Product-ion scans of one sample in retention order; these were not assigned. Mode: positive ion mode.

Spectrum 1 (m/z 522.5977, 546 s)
(522.596,100) (520.591,5) (504.536,5) (504.202,4) (500.095,6) (483.302,4) (480.518,4) (464.304,4) (454.500,5) (445.028,4) (442.361,5) (441.355,9) (437.271,5) (427.360,5) (421.369,5) (401.369,4) (385.231,4) (383.360,4) (375.204,5) (348.683,6) (338.268,4) (320.335,4) (301.156,4) (282.318,5) (270.318,5) (265.104,4) (252.265,4) (203.147,4) (193.163,4) (184.073,7) (124.082,4) (123.037,4) (121.064,4) (111.118,4) (97.102,4) (93.070,4).

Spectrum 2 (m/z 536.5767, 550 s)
(536.576,100) (534.909,8) (520.583,9) (497.306,8) (492.343,17) (491.346,9) (482.891,8) (480.369,8) (474.315,8) (466.516,9) (398.362,8) (397.366,23) (366.430,9) (362.186,8) (338.374,8) (300.218,9) (286.310,12) (284.294,25) (282.326,9) (282.282,12) (281.203,9) (273.079,9) (264.265,12) (258.283,8) (257.245,9) (251.130,10) (227.169,7) (210.133,9) (184.077,8) (177.125,9) (176.071,8) (171.058,12) (155.005,8) (149.139,9) (135.046,9) (106.070,8).

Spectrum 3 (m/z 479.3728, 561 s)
(479.376,64) (465.422,27) (464.521,94) (459.809,28) (439.285,28) (426.074,33) (419.357,53) (361.410,35) (358.103,39) (324.386,38) (318.239,28) (291.262,34) (289.129,31) (286.354,30) (286.303,46) (271.325,33) (258.279,39) (256.262,46) (255.305,33) (254.282,100) (243.174,31) (235.166,28) (228.229,37) (211.050,28) (194.115,35) (185.080,33) (184.071,34) (174.124,34) (167.140,28) (165.118,29) (163.013,32) (153.068,29) (125.131,31) (123.081,32) (93.068,30) (85.101,30).

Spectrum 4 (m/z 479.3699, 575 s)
(479.376,86) (470.910,32) (464.526,100) (461.403,27) (437.196,26) (421.369,27) (420.353,28) (405.862,25) (366.420,26) (345.143,39) (327.299,26) (305.963,29) (296.328,44) (293.219,29) (286.312,38) (282.315,79) (276.269,25) (270.318,27) (264.263,27) (261.141,25) (258.280,69) (257.313,29) (254.286,79) (236.011,28) (230.247,27) (226.254,61) (226.095,29) (214.253,26) (181.102,32) (178.126,28) (150.106,25) (149.020,25) (140.146,30) (138.134,26) (101.071,38) (86.093,25).

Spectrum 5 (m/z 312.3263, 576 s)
(312.328,100) (310.318,10) (310.160,10) (310.072,9) (295.166,8) (294.183,11) (273.168,8) (270.285,7) (267.169,8) (255.146,7) (237.222,7) (235.889,10) (231.143,9) (229.151,8) (225.127,11) (210.190,9) (207.118,8) (205.194,10) (200.196,9) (196.061,13) (187.032,8) (181.008,7) (178.076,10) (163.094,9) (157.058,10) (144.137,12) (142.120,9) (135.115,17) (121.126,10) (116.105,8) (111.111,8) (110.091,9) (100.072,13) (96.082,9) (95.083,10) (88.076,13).

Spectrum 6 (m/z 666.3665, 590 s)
(663.742,14) (663.409,15) (623.321,26) (622.306,37) (621.308,100) (566.260,18) (565.247,42) (562.216,14) (527.208,15) (525.516,16) (523.494,23) (522.488,38) (510.180,19) (509.183,50) (453.120,27) (434.163,13) (425.405,18) (414.225,13) (400.309,14) (336.179,18) (335.173,26) (294.309,13) (283.270,16) (279.115,43) (264.267,40) (247.238,22) (224.055,15) (194.186,15) (193.157,15) (187.116,13) (186.074,13) (163.012,21) (111.113,14) (110.108,15) (110.070,14) (109.098,17).

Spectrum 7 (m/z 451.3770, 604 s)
(449.284,56) (437.315,40) (436.495,48) (417.375,38) (405.345,37) (393.277,36) (382.337,44) (380.331,44) (355.303,37) (312.292,39) (308.331,42) (307.261,40) (296.290,39) (286.303,43) (282.314,81) (254.280,89) (254.242,41) (247.179,47) (241.236,47) (240.233,100) (219.075,41) (201.092,50) (194.187,38) (184.105,35) (180.164,42) (163.147,35) (151.119,35) (147.075,40) (139.028,58) (125.069,40) (119.086,86) (114.090,40) (111.088,40) (107.082,38) (106.063,49) (93.070,52).

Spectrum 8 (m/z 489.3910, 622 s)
(489.395,100) (487.499,58) (487.447,46) (487.144,32) (486.426,38) (486.376,41) (473.527,36) (446.399,33) (443.251,33) (442.392,43) (429.412,43) (388.177,36) (359.292,47) (344.301,35) (338.344,39) (337.325,38) (332.331,34) (286.067,32) (270.244,35) (263.088,33) (242.209,38) (227.199,40) (215.124,38) (205.157,47) (195.168,32) (183.170,33) (176.073,31) (164.118,35) (145.100,37) (141.933,41) (113.132,32) (109.100,36) (101.075,40) (87.942,37) (85.061,42) (85.021,37).

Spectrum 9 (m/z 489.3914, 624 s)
(487.503,61) (487.421,76) (487.369,61) (487.158,54) (486.508,100) (473.430,56) (443.456,61) (443.395,42) (438.896,48) (405.336,43) (389.353,46) (387.312,50) (378.204,43) (366.289,47) (301.255,50) (293.249,49) (271.325,44) (271.190,44) (256.218,56) (242.213,41) (220.182,56) (214.177,87) (210.086,49) (207.126,71) (199.165,54) (192.167,47) (172.118,46) (165.138,45) (139.154,61) (137.129,51) (130.028,49) (126.091,67) (118.084,50) (107.079,43) (97.029,55) (84.003,52).

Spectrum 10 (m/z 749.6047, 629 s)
(747.600,4) (747.510,5) (746.594,4) (611.540,3) (606.550,17) (605.549,21) (604.540,11) (503.296,4) (494.560,5) (341.305,6) (340.297,3) (339.296,3) (337.275,3) (307.297,4) (265.251,3) (227.199,3) (221.157,3) (203.178,3) (186.074,4) (185.076,6) (184.098,8) (184.072,100) (183.908,4) (175.146,3) (155.017,3) (125.001,4) (93.069,3) (81.068,4).

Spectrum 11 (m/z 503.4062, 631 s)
(501.434,41) (501.384,43) (501.269,51) (500.514,89) (500.419,79) (466.497,44) (459.374,71) (445.410,50) (445.323,47) (431.321,42) (419.229,41) (364.325,40) (362.737,56) (343.339,40) (340.359,45) (337.347,54) (321.178,45) (319.091,48) (284.292,74) (264.124,44) (258.242,47) (256.265,100) (255.289,40) (242.288,67) (210.095,50) (208.175,48) (195.138,40) (190.103,44) (189.164,52) (184.073,57) (155.012,40) (151.087,48) (137.033,48) (126.078,55) (124.086,81) (123.120,45).

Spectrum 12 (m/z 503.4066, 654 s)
(501.534,100) (501.342,54) (501.202,41) (500.518,44) (500.432,57) (487.457,50) (485.248,42) (464.016,41) (457.396,44) (455.398,43) (445.350,39) (437.407,40) (385.714,52) (353.319,55) (331.182,44) (306.321,41) (291.238,47) (270.312,42) (264.276,47) (256.262,40) (254.185,42) (247.173,54) (241.211,48) (229.048,41) (226.082,39) (215.121,47) (201.131,57) (200.202,41) (139.105,49) (132.099,49) (125.091,58) (124.084,70) (120.918,41) (111.076,56) (110.068,43) (105.073,44).

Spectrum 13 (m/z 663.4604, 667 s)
(661.603,14) (661.514,10) (661.476,20) (660.645,20) (660.559,10) (648.612,14) (630.613,12) (603.472,13) (553.344,11) (552.328,14) (551.328,19) (536.599,10) (522.464,12) (521.457,27) (496.271,28) (495.264,18) (482.650,10) (472.451,11) (423.436,10) (415.752,15) (384.387,16) (383.153,10) (303.221,10) (291.224,12) (287.266,11) (282.279,26) (281.267,12) (265.268,56) (264.268,100) (252.270,11) (191.176,11) (175.015,14) (150.099,13) (135.118,12) (125.000,12) (124.081,17).

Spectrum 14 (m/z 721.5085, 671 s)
(721.514,8) (685.443,9) (664.461,11) (607.404,10) (605.925,8) (605.547,6) (581.533,6) (579.536,12) (578.526,9) (577.519,24) (575.486,6) (551.335,9) (550.481,7) (536.505,6) (510.595,6) (441.244,7) (429.288,7) (413.263,7) (386.296,9) (382.714,6) (351.226,6) (319.303,7) (311.930,6) (275.228,7) (258.280,7) (257.217,7) (205.129,7) (199.140,7) (190.119,7) (185.073,9) (184.072,100) (135.042,8) (123.144,10) (123.113,10) (111.053,6) (105.071,7).

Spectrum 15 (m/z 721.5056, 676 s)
(697.470,9) (682.480,9) (679.439,12) (660.343,12) (658.648,9) (607.437,9) (607.399,18) (579.523,10) (578.532,17) (577.523,28) (568.333,10) (559.511,9) (556.536,9) (551.326,27) (518.532,9) (495.269,12) (439.341,9) (367.318,9) (335.259,10) (324.300,8) (291.242,10) (284.299,10) (266.283,9) (265.266,14) (257.229,9) (254.170,10) (240.269,10) (240.235,9) (212.178,10) (201.143,10) (185.078,14) (184.119,13) (184.071,100) (129.089,10) (125.000,13) (85.096,11).

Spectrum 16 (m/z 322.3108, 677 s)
(322.309,100) (320.389,5) (320.312,19) (287.239,6) (282.154,11) (275.206,7) (274.257,10) (264.128,7) (238.162,5) (226.056,9) (225.166,9) (222.134,9) (215.151,10) (214.108,6) (201.044,12) (198.110,12) (195.135,10) (194.154,8) (193.119,7) (190.032,8) (185.129,10) (175.149,10) (172.103,7) (171.121,10) (153.093,5) (152.108,8) (151.083,11) (150.109,14) (149.025,11) (139.098,13) (124.084,12) (111.063,11) (110.059,9) (105.073,14) (97.053,9) (82.061,11).

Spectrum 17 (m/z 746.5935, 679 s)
(746.600,17) (744.828,5) (744.576,5) (743.608,6) (742.613,5) (618.616,5) (607.553,14) (606.548,14) (605.549,30) (604.534,20) (603.537,33) (588.569,6) (532.755,5) (341.304,5) (341.207,5) (319.279,6) (309.307,8) (290.950,6) (286.303,8) (268.274,6) (263.235,7) (257.218,6) (249.265,8) (247.250,6) (185.081,6) (184.073,100) (183.838,6) (175.162,6) (142.106,7) (138.083,6) (136.116,7) (124.098,7) (113.126,8) (111.111,7) (99.086,9) (86.093,6).

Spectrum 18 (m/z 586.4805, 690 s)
(586.482,100) (584.605,12) (584.595,9) (565.488,5) (545.363,5) (543.874,5) (529.422,5) (507.479,5) (489.443,6) (485.388,5) (478.502,5) (465.426,5) (459.382,5) (444.348,7) (334.212,10) (323.184,5) (320.228,6) (305.216,5) (294.112,5) (289.250,6) (287.310,5) (287.229,5) (223.237,5) (218.149,5) (199.166,5) (195.096,5) (193.158,5) (183.092,6) (177.112,5) (158.106,5) (132.099,5) (131.066,5) (129.121,5) (124.079,5) (119.086,5) (109.101,6).

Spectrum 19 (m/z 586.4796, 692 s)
(586.480,100) (584.651,3) (584.614,5) (584.571,3) (584.524,3) (579.340,2) (567.592,3) (541.511,3) (535.855,2) (522.453,3) (472.290,4) (462.244,2) (460.336,4) (446.348,3) (444.352,5) (438.234,2) (390.334,2) (376.208,3) (372.228,3) (334.195,7) (308.188,3) (285.267,3) (284.291,2) (255.285,3) (201.162,3) (191.110,3) (191.080,3) (184.172,3) (179.042,3) (152.093,2) (149.085,4) (147.116,2) (141.121,3) (132.099,2) (127.071,3) (57.896,3).

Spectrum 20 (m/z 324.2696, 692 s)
(324.271,100) (321.195,10) (287.231,9) (280.298,12) (279.087,10) (270.150,12) (257.265,12) (253.149,10) (242.123,10) (238.131,9) (227.111,13) (226.157,9) (221.180,10) (215.170,9) (212.105,10) (210.109,15) (208.157,14) (207.103,11) (195.096,15) (189.123,12) (181.059,15) (177.124,11) (171.079,12) (165.123,11) (161.129,13) (151.111,9) (149.027,12) (139.105,11) (119.082,12) (112.022,14) (109.098,14) (107.085,15) (99.023,13) (99.009,12) (86.096,16) (52.963,11).

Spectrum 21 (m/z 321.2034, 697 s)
(321.203,38) (319.297,81) (319.222,60) (319.162,100) (306.181,57) (276.240,56) (273.164,42) (269.230,37) (259.201,42) (257.240,36) (249.111,47) (237.110,62) (221.094,46) (215.095,37) (213.110,38) (209.116,41) (207.178,53) (206.100,44) (197.148,45) (192.150,44) (184.102,52) (177.122,51) (175.149,53) (169.091,50) (162.082,45) (149.136,43) (149.019,36) (148.072,54) (145.097,54) (142.035,38) (136.082,62) (121.099,54) (118.047,54) (117.071,38) (112.018,41) (109.100,47).

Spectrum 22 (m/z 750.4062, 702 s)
(748.615,5) (747.875,4) (713.387,6) (712.382,25) (712.299,4) (711.382,53) (710.482,5) (710.384,43) (709.379,100) (695.345,5) (654.410,4) (611.506,4) (607.557,7) (606.559,9) (605.549,7) (595.714,5) (586.579,4) (579.414,6) (521.404,4) (453.454,5) (427.281,4) (361.277,9) (310.290,5) (309.292,5) (235.135,4) (230.133,4) (208.155,4) (185.076,8) (184.072,40) (137.089,4) (133.107,5) (132.103,5) (131.080,5) (125.069,5) (124.087,5) (50.926,5).

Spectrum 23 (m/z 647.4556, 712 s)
(647.457,100) (645.642,15) (645.605,13) (645.536,23) (644.625,24) (531.451,11) (517.389,12) (498.498,11) (479.257,11) (477.353,12) (441.289,17) (408.254,11) (402.407,11) (377.272,11) (364.259,11) (363.209,13) (347.172,14) (317.306,11) (313.173,11) (293.167,11) (291.112,10) (287.315,11) (282.277,13) (265.270,20) (264.307,25) (264.265,92) (263.261,11) (252.265,12) (251.245,11) (239.166,12) (207.120,11) (194.106,11) (190.168,11) (121.101,16) (86.095,11) (64.919,12).

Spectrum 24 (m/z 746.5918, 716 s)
(746.601,7) (714.948,4) (710.380,18) (709.378,100) (693.367,4) (684.488,3) (606.551,10) (605.640,3) (605.546,26) (603.530,15) (494.544,4) (482.534,4) (446.378,4) (439.342,3) (399.376,4) (379.257,4) (308.293,3) (297.897,4) (289.098,4) (267.259,5) (256.170,3) (240.241,3) (190.907,4) (186.082,4) (185.076,5) (184.072,55) (163.142,4) (155.911,4) (151.148,3) (133.081,3) (124.085,3) (121.101,4) (117.052,3) (111.118,4) (101.069,4) (69.898,4).

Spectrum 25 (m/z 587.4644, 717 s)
(587.465,100) (585.605,26) (585.526,22) (585.445,14) (584.617,13) (584.601,21) (547.408,14) (529.425,18) (521.705,18) (479.442,12) (479.155,15) (465.370,13) (454.530,15) (441.311,14) (389.412,13) (349.236,14) (349.173,13) (341.313,12) (323.305,18) (317.173,13) (307.280,17) (306.277,21) (289.162,12) (286.318,14) (283.314,13) (209.220,15) (199.146,17) (195.121,15) (185.134,15) (167.081,14) (139.086,12) (133.104,14) (130.156,14) (124.084,13) (109.096,17) (94.064,12).

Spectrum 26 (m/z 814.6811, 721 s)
(812.552,6) (810.609,9) (796.691,13) (796.652,6) (701.529,5) (675.629,6) (667.570,7) (648.844,7) (634.608,19) (628.523,7) (617.603,8) (616.608,16) (605.589,6) (600.586,6) (497.507,11) (318.279,8) (283.278,6) (283.254,7) (267.264,6) (266.285,7) (265.275,12) (264.268,20) (254.924,9) (253.226,5) (252.300,8) (252.267,12) (227.197,8) (223.746,9) (207.994,6) (207.115,7) (184.073,100) (154.095,5) (146.979,7) (98.873,8) (97.108,6) (86.092,7).

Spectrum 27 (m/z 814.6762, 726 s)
(812.641,8) (812.596,14) (811.649,9) (811.596,8) (810.605,8) (796.703,11) (796.654,10) (635.617,17) (634.615,23) (619.636,10) (618.618,8) (617.599,23) (616.605,33) (605.602,13) (604.612,14) (530.288,7) (440.280,8) (437.195,7) (430.244,7) (426.307,8) (413.384,7) (372.382,7) (324.120,10) (265.268,19) (264.268,53) (252.273,13) (227.192,8) (208.123,7) (207.994,17) (193.193,7) (192.178,7) (185.109,7) (185.071,17) (184.073,100) (183.891,10) (132.099,7).

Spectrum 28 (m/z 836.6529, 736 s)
(836.659,100) (834.625,11) (834.549,13) (833.591,16) (833.465,11) (815.577,13) (795.465,11) (778.602,12) (769.559,11) (695.678,16) (691.642,11) (683.734,10) (644.671,12) (607.354,13) (589.272,18) (567.971,12) (549.440,15) (476.390,14) (425.396,11) (413.250,15) (411.361,13) (407.207,10) (323.218,10) (308.296,11) (281.053,16) (272.260,14) (257.118,12) (227.228,13) (227.198,16) (221.130,14) (207.862,13) (199.165,13) (190.160,11) (184.074,48) (179.141,12) (136.118,14).

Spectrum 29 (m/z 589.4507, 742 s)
(589.444,100) (587.628,49) (587.554,66) (587.460,80) (586.558,28) (571.570,30) (560.103,30) (547.283,29) (531.536,28) (531.477,63) (531.432,28) (530.445,32) (529.470,32) (529.415,54) (504.461,34) (475.303,43) (474.307,35) (462.318,32) (419.246,30) (399.178,27) (388.205,30) (362.276,34) (310.319,86) (308.295,31) (297.240,34) (287.320,29) (285.186,32) (264.263,30) (213.059,33) (183.103,31) (181.190,41) (142.101,34) (137.054,29) (104.107,37) (101.067,44) (97.100,27).

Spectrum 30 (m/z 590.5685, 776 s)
(590.564,47) (588.548,14) (588.499,14) (588.442,15) (587.544,18) (586.442,17) (576.572,14) (545.454,15) (536.645,15) (533.266,15) (531.480,30) (529.435,19) (480.518,17) (470.411,14) (469.440,14) (432.228,14) (428.298,14) (405.302,15) (325.322,19) (323.309,23) (312.342,15) (308.299,25) (306.272,20) (282.277,33) (270.253,14) (264.270,100) (254.208,17) (240.242,13) (161.087,15) (135.119,15) (133.090,17) (127.085,14) (116.056,15) (112.116,13) (111.114,17) (101.066,16).

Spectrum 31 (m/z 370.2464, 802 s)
(368.428,20) (337.266,8) (324.327,27) (315.129,8) (305.861,13) (300.885,7) (297.352,9) (297.156,8) (283.280,8) (282.889,8) (271.168,15) (269.269,13) (256.936,9) (255.123,10) (246.133,7) (232.130,8) (231.116,9) (226.848,9) (213.111,8) (190.099,8) (189.110,18) (184.110,8) (184.070,7) (171.927,10) (165.110,9) (162.095,7) (161.877,7) (154.895,9) (149.087,11) (148.083,29) (143.117,11) (131.068,8) (124.112,12) (124.084,100) (108.044,11) (98.958,8).

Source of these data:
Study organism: Pseudomonas aeruginosa group
Mass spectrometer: maXis
Setting: pH 5
Material: sputum culture in artificial CF medium
Health: cystic fibrosis
Project: WinCF pH Experiments
Keywords: cystic fibrosis
MassIVE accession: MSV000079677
